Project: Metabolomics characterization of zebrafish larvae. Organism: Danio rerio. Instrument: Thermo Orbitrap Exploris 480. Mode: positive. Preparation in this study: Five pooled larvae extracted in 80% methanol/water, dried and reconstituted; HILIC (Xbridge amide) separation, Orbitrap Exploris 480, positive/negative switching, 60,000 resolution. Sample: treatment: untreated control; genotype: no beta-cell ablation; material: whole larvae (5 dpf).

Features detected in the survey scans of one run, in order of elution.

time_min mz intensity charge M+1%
2.42 256.191 1.4e5 - -
2.42 288.253 1.4e5 - -
2.42 356.073 1.2e5 - -
2.42 227.201 9.9e4 - -
2.42 310.168 9.2e4 - -
2.43 528.411 2.5e5 - -
2.43 500.379 1.3e5 - -
2.43 171.102 9.6e4 - -
2.45 316.212 5.4e5 - -
2.45 292.158 3.4e5 - -
2.45 255.123 2.7e5 - -
2.45 616.463 2.2e5 - -
2.45 326.306 1.9e5 - -
2.46 230.211 7.4e5 - -
2.46 708.489 5.2e5 - -
2.46 263.164 3.5e5 - -
2.46 752.515 3.4e5 1 45
2.46 202.144 3.2e5 - -
2.46 832.512 3.2e5 1 50
2.46 442.338 3.1e5 - -
2.46 213.112 2.8e5 - -
2.46 324.238 2.7e5 - -
2.46 572.437 2.6e5 1 29
2.46 198.149 2.5e5 - -
2.46 208.170 2.2e5 - -
2.46 446.095 2.2e5 - -
2.46 796.542 2.2e5 1 45
2.46 234.134 2.0e5 - -
2.46 255.251 1.9e5 - -
2.46 151.112 1.6e5 - -
2.46 336.298 1.4e5 - -
2.46 354.327 1.3e5 - -
2.46 305.269 1.2e5 - -
2.46 317.113 1.2e5 - -
2.46 231.123 1.2e5 - -
2.46 397.379 9.3e4 - -
2.46 306.191 8.4e4 - -
2.46 740.522 8.1e4 - -
2.47 782.496 4.3e5 1 47
2.47 313.085 2.1e5 - -
2.47 169.122 2.1e5 - -
2.47 77.038 1.9e5 - -
2.47 308.186 1.8e5 - -
2.47 620.365 1.7e5 - -
2.47 197.117 1.7e5 - -
2.47 170.118 1.7e5 - -
2.47 346.187 1.6e5 - -
2.47 346.223 1.5e5 - -
2.47 660.489 1.5e5 - -
2.47 344.134 1.3e5 - -
2.47 187.133 1.1e5 - -
2.47 240.160 1.0e5 - -
2.48 517.331 2.6e5 1 47
2.48 193.101 2.2e5 - -
2.48 329.196 1.5e5 - -
2.48 840.570 1.4e5 1 58
2.48 146.064 8.1e4 - -
2.49 898.544 6.5e5 1 61
2.49 407.337 5.1e5 1 26
2.49 359.236 5.1e5 1 38
2.49 290.160 5.1e5 - -
2.49 335.294 3.6e5 - -
2.49 229.143 3.4e5 - -
2.49 621.488 2.9e5 - -
2.49 429.319 2.2e5 - -
2.49 791.675 2.2e5 - -
2.49 272.222 2.2e5 - -
2.49 275.258 2.2e5 - -
2.49 89.835 2.0e5 - -
2.49 228.159 1.8e5 - -
2.49 473.346 1.7e5 - -
2.49 115.075 1.7e5 - -
2.49 293.150 1.6e5 - -
2.49 304.081 1.6e5 - -
2.49 340.233 1.5e5 - -
2.49 704.516 1.4e5 - -
2.49 559.520 1.4e5 - -
2.49 390.313 1.3e5 - -
2.49 319.069 1.3e5 - -
2.49 334.186 1.2e5 - -
2.49 790.671 1.2e5 - -
2.49 282.271 1.2e5 - -
2.49 579.318 1.1e5 - -
2.49 540.259 1.1e5 - -
2.49 264.196 1.1e5 - -
2.49 207.159 1.0e5 - -
2.49 317.215 9.9e4 - -
2.49 517.372 9.0e4 - -
2.49 270.106 8.2e4 - -
2.50 384.296 7.2e5 1 19
2.50 278.160 4.9e5 - -
2.50 303.073 3.5e5 - -
2.50 336.202 3.3e5 - -
2.50 367.269 3.2e5 - -
2.50 274.111 3.0e5 - -
2.50 249.170 1.7e5 - -
2.50 451.363 1.5e5 - -
2.50 535.520 1.4e5 - -
2.50 163.148 1.4e5 - -
2.50 243.123 1.4e5 - -
2.50 464.283 1.3e5 - -
2.50 199.169 9.9e4 - -
2.51 154.045 7.7e5 1 15
2.51 343.259 4.8e5 1 24
2.51 274.201 4.8e5 1 19
2.51 97.065 3.8e5 - -
2.51 223.133 2.6e5 - -
2.51 181.159 2.3e5 - -
2.51 241.143 2.3e5 - -
2.51 394.353 2.3e5 - -
2.51 168.035 2.2e5 - -
2.51 301.165 2.1e5 - -
2.51 290.142 1.5e5 - -
2.51 205.122 1.5e5 - -
2.51 188.128 1.3e5 - -
2.51 374.303 1.1e5 - -
2.51 334.311 8.3e4 - -
2.52 645.498 5.2e5 1 29
2.52 561.536 5.0e5 1 28
2.52 155.107 4.8e5 - -
2.52 169.086 4.8e5 - -
2.52 268.264 3.7e5 - -
2.52 198.185 3.7e5 - -
2.52 151.033 3.7e5 - -
2.52 262.165 3.5e5 - -
2.52 225.149 3.4e5 - -
2.52 109.101 3.2e5 - -
2.52 482.405 2.6e5 1 27
2.52 271.154 2.6e5 - -
2.52 792.518 2.2e5 - -
2.52 283.154 2.2e5 - -
2.52 455.051 2.1e5 - -
2.52 173.117 2.0e5 - -
2.52 388.298 1.7e5 - -
2.52 292.176 1.7e5 - -
2.52 832.585 1.7e5 - -
2.52 95.086 1.4e5 - -
2.52 599.624 1.4e5 - -
2.52 339.264 1.4e5 - -
2.52 792.588 1.3e5 - -
2.52 357.221 1.3e5 - -
2.52 292.285 1.3e5 - -
2.52 750.537 1.2e5 - -
2.52 245.138 1.2e5 - -
2.52 342.118 9.8e4 - -
2.52 388.234 9.2e4 - -
2.52 872.531 8.8e4 - -
2.52 270.170 8.7e4 - -
2.52 598.621 8.4e4 - -
2.52 328.248 7.9e4 - -
2.54 276.181 1.6e5 - -
2.54 276.144 1.2e5 - -
2.54 251.139 1.2e5 - -
2.54 100.063 1.2e5 - -
2.54 137.096 8.0e4 - -
2.55 358.089 4.6e5 - -
2.55 438.379 2.7e5 - -
2.55 350.327 2.2e5 - -
2.55 113.096 1.5e5 - -
2.55 322.033 1.2e5 - -
2.55 218.139 9.3e4 - -
2.56 857.517 6.1e5 1 45
2.56 326.254 5.7e5 1 19
2.56 183.102 4.2e5 - -
2.56 786.601 4.0e5 - -
2.56 780.553 1.9e5 - -
2.56 538.539 1.4e5 - -
2.56 484.375 1.2e5 - -
2.56 614.484 1.2e5 - -
2.56 792.554 1.1e5 - -
2.56 746.607 8.6e4 - -
2.56 333.300 7.9e4 - -
2.57 202.180 2.4e5 - -
2.57 570.458 1.5e5 - -
2.57 210.103 1.1e5 - -
2.57 247.154 9.8e4 - -
2.57 204.105 8.3e4 - -
2.58 300.202 1.6e5 - -
2.58 239.149 1.3e5 - -
2.58 370.280 1.0e5 - -
2.58 463.845 1.0e5 - -
2.58 283.175 9.6e4 - -
2.58 866.621 8.4e4 - -
2.59 822.528 5.9e5 1 57
2.59 240.196 4.0e5 - -
2.59 776.573 3.3e5 1 40
2.59 325.249 2.6e5 - -
2.59 344.228 1.6e5 - -
2.59 388.254 1.4e5 - -
2.59 568.313 1.4e5 - -
2.59 258.206 1.3e5 - -
2.59 182.154 1.3e5 - -
2.59 195.123 1.3e5 - -
2.59 784.585 1.0e5 - -
2.60 732.548 6.7e5 1 39
2.60 345.220 4.3e5 - -
2.60 888.560 3.8e5 1 54
2.60 649.519 3.8e5 1 48
2.60 820.597 2.5e5 1 38
2.60 526.432 1.9e5 - -
